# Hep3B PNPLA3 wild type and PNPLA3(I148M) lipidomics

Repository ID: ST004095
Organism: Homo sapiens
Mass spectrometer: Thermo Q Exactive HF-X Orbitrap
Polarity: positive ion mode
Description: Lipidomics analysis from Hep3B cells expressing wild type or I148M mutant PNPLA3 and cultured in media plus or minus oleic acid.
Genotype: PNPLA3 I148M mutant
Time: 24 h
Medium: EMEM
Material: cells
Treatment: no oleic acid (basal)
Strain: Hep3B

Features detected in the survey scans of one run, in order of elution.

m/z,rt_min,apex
722.546,10.62,2.1e6
391.777,10.62,9.3e5
711.089,10.62,9.0e5
700.137,10.62,8.5e5
1461.124,10.62,8.3e5
1443.096,10.62,5.7e5
1428.123,10.64,4.3e6
1433.104,10.64,2.2e6
1467.100,10.64,1.4e6
1444.104,10.64,1.0e6
1073.829,10.64,9.9e5
709.583,10.64,9.5e5
1490.097,10.64,8.0e5
703.517,10.65,6.5e6
703.667,10.65,2.8e6
703.460,10.65,2.5e6
1076.840,10.65,1.7e6
703.930,10.65,1.5e6
1065.848,10.65,9.6e5
346.333,10.65,8.2e5
1445.127,10.67,4.9e6
569.542,10.67,3.3e6
1460.123,10.67,1.9e6
703.419,10.67,1.3e6
1486.140,10.67,1.0e6
742.562,10.68,6.6e6
685.567,10.68,3.5e6
703.728,10.68,1.5e6
836.543,10.68,1.3e6
773.577,10.68,1.3e6
536.504,10.70,6.6e6
376.395,10.70,4.2e6
563.503,10.70,1.7e6
812.543,10.71,6.9e6
661.528,10.71,4.2e6
729.661,10.71,2.1e6
774.527,10.71,1.8e6
302.794,10.71,8.7e5
734.497,10.71,7.5e5
1531.117,10.71,7.3e5
702.652,10.73,3.8e6
776.580,10.73,3.5e6
1409.106,10.73,2.4e6
850.605,10.73,1.7e6
1550.116,10.73,1.5e6
818.590,10.73,1.2e6
496.419,10.73,7.9e5
672.523,10.73,7.8e5
615.486,10.73,7.0e5
665.655,10.74,5.6e6
667.614,10.74,4.6e6
844.526,10.74,4.2e6
799.919,10.74,3.7e6
813.303,10.74,3.3e6
745.656,10.74,2.2e6
1562.116,10.74,2.1e6
800.907,10.74,1.9e6
1536.098,10.74,1.6e6
684.612,10.74,9.7e5
1524.098,10.74,9.4e5
201.890,10.74,9.1e5
201.894,10.74,7.5e5
1638.145,10.76,3.0e6
908.616,10.76,2.9e6
1588.131,10.76,2.8e6
814.320,10.76,1.8e6
274.274,10.76,1.7e6
201.644,10.76,1.4e6
201.638,10.76,1.4e6
806.983,10.76,1.2e6
665.599,10.76,1.1e6
1577.131,10.76,1.0e6
806.639,10.77,4.3e6
856.573,10.77,8.9e5
811.585,10.77,8.5e5
716.555,10.77,7.1e5
798.529,10.79,3.8e6
806.734,10.79,1.0e6
760.628,10.80,5.9e6
1462.082,10.80,2.0e6
422.762,10.80,7.9e5
737.640,10.82,5.6e6
707.599,10.82,3.0e6
712.545,10.82,1.9e6
706.895,10.82,1.4e6
657.591,10.82,6.4e5
744.496,10.83,3.3e6
214.495,10.83,2.2e6
1444.179,10.83,1.3e6
706.182,10.83,1.1e6
1424.065,10.83,1.1e6
678.507,10.83,8.6e5
854.566,10.85,5.2e6
858.599,10.85,4.8e6
713.073,10.85,2.1e6
702.072,10.85,2.0e6
706.874,10.85,1.6e6
1451.089,10.85,1.1e6
1538.115,10.86,6.7e6
701.083,10.86,4.6e6
712.057,10.86,4.5e6
722.552,10.86,3.2e6
1489.103,10.88,1.9e6
706.193,10.88,1.3e6
601.519,10.91,5.2e6
786.501,10.91,4.8e6
878.574,10.91,3.6e6
714.506,10.91,3.2e6
1570.085,10.91,3.0e6
1596.099,10.91,2.7e6
1546.080,10.91,1.8e6
824.543,10.91,1.4e6
866.568,10.91,1.3e6
584.473,10.91,7.8e5
520.509,10.92,4.4e6
627.533,10.92,2.7e6
1518.052,10.92,1.8e6
820.585,10.93,6.5e6
1554.053,10.93,5.3e6
904.589,10.93,2.8e6
887.562,10.97,1.3e6
905.594,10.98,1.8e6
774.527,10.98,1.5e6
739.595,10.98,1.3e6
649.519,10.99,6.3e6
732.674,10.99,3.4e6
732.410,10.99,2.8e6
732.718,10.99,1.8e6
664.491,10.99,1.4e6
770.507,11.01,2.4e6
1580.069,11.01,2.2e6
1526.104,11.01,1.8e6
628.539,11.01,1.6e6
1436.124,11.01,1.4e6
1486.081,11.02,2.1e6
743.541,11.02,1.7e6
722.511,11.04,5.6e6
1549.101,11.04,2.6e6
1501.096,11.04,1.3e6
911.565,11.05,6.1e6
1572.100,11.05,4.9e6
1488.096,11.05,2.9e6
1643.111,11.05,2.7e6
726.792,11.07,5.0e6
738.383,11.07,4.8e6
727.785,11.07,2.1e6
739.397,11.07,2.1e6
732.924,11.08,2.5e6
884.615,11.10,6.4e6
782.978,11.10,2.1e6
783.463,11.10,2.0e6
1551.111,11.10,1.4e6
748.526,11.11,2.4e6
1536.096,11.11,2.3e6
782.174,11.11,2.1e6
1568.150,11.13,1.8e6
302.792,11.13,1.7e6
214.490,11.14,4.1e6
776.207,11.14,3.2e6
789.010,11.14,3.1e6
214.487,11.15,3.2e6
549.487,11.18,5.5e6
1567.147,11.18,5.0e6
1596.113,11.18,1.8e6
792.590,11.18,1.6e6
1422.051,11.20,3.3e6
786.528,11.20,1.3e6
830.568,11.21,3.9e6
808.496,11.21,3.3e6
812.544,11.21,2.3e6
862.560,11.21,2.1e6
732.181,11.21,1.9e6
1616.161,11.21,1.5e6
892.590,11.21,1.3e6
202.143,11.21,1.3e6
202.147,11.21,1.0e6
1568.081,11.23,4.4e6
863.562,11.23,4.4e6
1448.068,11.23,3.2e6
1594.106,11.23,1.7e6
1571.102,11.23,1.4e6
1595.108,11.24,2.8e6
732.911,11.24,1.8e6
1620.113,11.24,1.8e6
858.528,11.24,1.7e6
1522.084,11.27,6.4e6
1548.100,11.27,6.1e6
575.503,11.27,5.5e6
1576.053,11.27,5.0e6
815.345,11.27,1.2e6
1456.037,11.29,5.8e6
842.569,11.29,4.9e6
524.504,11.29,1.8e6
734.668,11.32,2.6e6
1574.114,11.32,2.2e6
1502.035,11.32,2.1e6
576.507,11.32,2.1e6
506.493,11.32,1.8e6
1430.023,11.32,1.5e6
1521.080,11.33,1.2e6
722.560,11.34,4.0e6
1602.073,11.34,1.8e6
1627.078,11.36,6.7e6
551.503,11.36,4.4e6
765.728,11.36,2.3e6
758.673,11.37,3.7e6
1619.109,11.37,2.5e6
778.538,11.37,2.3e6
758.441,11.37,1.9e6
1527.110,11.39,3.0e6
214.494,11.39,2.9e6
1774.121,11.39,2.9e6
341.305,11.39,2.8e6
1649.086,11.39,1.9e6
760.373,11.39,1.5e6
736.586,11.39,1.3e6
1605.088,11.39,1.1e6
909.545,11.42,5.0e6
762.580,11.42,5.0e6
579.526,11.42,2.5e6
1529.062,11.43,2.4e6
1671.138,11.43,1.9e6
1507.085,11.43,1.6e6
932.617,11.43,1.5e6
783.615,11.43,1.4e6
758.696,11.45,2.2e6
758.420,11.45,1.9e6
802.606,11.45,1.7e6
214.486,11.46,2.0e6
758.633,11.48,6.7e6
1550.115,11.48,5.9e6
653.550,11.49,5.5e6
850.560,11.49,3.5e6
1528.054,11.49,2.4e6
913.579,11.49,2.2e6
1482.056,11.49,2.1e6
758.175,11.49,1.6e6
800.544,11.49,1.5e6
1558.092,11.49,1.1e6
762.487,11.49,1.1e6
1568.160,11.50,3.0e6
758.442,11.50,1.7e6
757.557,11.50,1.4e6
656.525,11.50,1.4e6
682.485,11.50,1.2e6
652.538,11.50,1.1e6
752.501,11.52,4.2e6
788.596,11.52,2.9e6
778.201,11.52,2.6e6
796.524,11.52,2.2e6
753.491,11.52,2.0e6
1521.087,11.52,1.3e6
1547.097,11.52,1.3e6
738.383,11.52,1.1e6
665.598,11.52,7.3e5
754.479,11.52,6.5e5
1474.084,11.53,4.4e6
791.047,11.53,2.8e6
1508.074,11.53,1.6e6
1448.063,11.53,1.4e6
779.192,11.53,1.2e6
644.493,11.53,8.3e5
818.568,11.53,8.0e5
764.716,11.55,4.0e6
738.505,11.55,2.7e6
863.562,11.55,1.4e6
723.510,11.56,3.5e6
604.537,11.56,2.8e6
816.586,11.56,2.4e6
1502.106,11.56,2.3e6
797.528,11.56,1.3e6
1422.022,11.56,8.3e5
880.590,11.58,3.3e6
1458.053,11.58,1.5e6
667.614,11.58,1.4e6
607.390,11.58,9.2e5
780.591,11.58,8.9e5
707.491,11.58,8.3e5
282.279,11.58,7.4e5
823.545,11.58,7.1e5
1570.099,11.59,1.6e6
758.742,11.59,8.8e5
1501.101,11.61,4.6e6
1529.058,11.61,1.8e6
828.623,11.61,1.3e6
522.597,11.61,8.2e5
603.534,11.62,6.7e6
834.528,11.62,3.4e6
1624.077,11.62,1.8e6
1528.128,11.62,1.1e6
705.525,11.62,9.5e5
657.591,11.62,7.3e5
1484.067,11.64,2.9e6
1596.118,11.64,1.3e6
1578.070,11.64,1.1e6
1554.071,11.65,4.1e6
1504.050,11.65,1.1e6
1574.064,11.65,1.1e6
846.600,11.67,4.3e6
765.527,11.67,1.9e6
666.659,11.67,9.7e5
729.589,11.67,7.9e5
728.523,11.68,2.7e6
540.447,11.68,9.7e5
1462.079,11.68,9.0e5
1533.098,11.68,6.8e5
274.274,11.70,8.5e5
1495.145,11.71,2.0e6
1478.115,11.71,1.8e6
770.508,11.71,1.0e6
653.549,11.72,2.2e6
702.652,11.72,9.4e5
691.547,11.74,2.0e6
860.541,11.74,1.2e6
714.934,11.74,7.2e5
1511.177,11.75,3.2e6
690.542,11.75,2.6e6
1485.160,11.75,2.4e6
791.571,11.75,2.1e6
615.535,11.75,2.0e6
1473.160,11.75,1.6e6
875.563,11.75,9.4e5
804.552,11.77,3.8e6
702.536,11.77,1.1e6
797.650,11.77,1.1e6
759.692,11.78,3.4e6
892.589,11.78,2.3e6
313.274,11.78,1.5e6
753.986,11.78,1.3e6
753.233,11.78,1.2e6
1565.139,11.78,1.2e6
600.468,11.78,9.2e5
751.600,11.80,1.8e6
760.711,11.80,1.7e6
754.001,11.80,1.2e6
687.630,11.80,9.9e5
556.441,11.80,9.3e5
826.559,11.81,4.3e6
1504.131,11.81,2.6e6
886.631,11.81,2.5e6
1561.187,11.81,2.1e6
786.548,11.81,1.3e6
1499.176,11.83,6.3e6
784.499,11.83,3.6e6
214.487,11.83,2.5e6
1592.163,11.83,2.4e6
1573.122,11.84,1.3e6
732.514,11.84,1.2e6
1591.160,11.84,8.3e5
1568.163,11.86,3.6e6
860.616,11.86,3.5e6
831.570,11.86,1.5e6
792.061,11.86,1.4e6
777.564,11.86,1.3e6
1618.175,11.86,1.2e6
1580.161,11.86,1.1e6
887.636,11.86,9.9e5
1598.122,11.86,7.9e5
1052.709,11.87,4.3e6
1492.130,11.87,3.0e6
779.193,11.87,1.5e6
741.635,11.87,1.1e6
784.987,11.87,8.6e5
1556.163,11.89,3.5e6
740.645,11.89,2.4e6
752.570,11.89,2.3e6
1554.146,11.89,2.3e6
1593.164,11.89,2.1e6
1496.148,11.89,1.4e6
1572.120,11.89,1.3e6
852.573,11.89,1.3e6
743.603,11.89,1.2e6
746.192,11.89,1.1e6
302.790,11.89,9.9e5
815.343,11.89,7.6e5
1530.148,11.90,5.9e6
814.612,11.90,1.2e6
746.943,11.90,7.5e5
1494.137,11.91,1.4e6
644.493,11.91,7.1e5
830.567,11.93,3.9e6
818.605,11.93,1.6e6
570.547,11.93,1.6e6
1528.123,11.93,1.1e6
1582.177,11.93,8.9e5
617.551,11.93,7.2e5
1620.192,11.93,7.0e5
339.289,11.94,3.9e6
341.305,11.94,2.8e6
1553.130,11.94,1.4e6
822.539,11.94,1.4e6
784.182,11.94,9.0e5
591.534,11.94,7.9e5
601.519,11.96,2.9e6
794.595,11.96,2.0e6
214.490,11.96,1.9e6
764.524,11.96,1.2e6
367.321,11.96,8.7e5
1519.147,11.97,3.1e6
1578.142,11.97,1.5e6
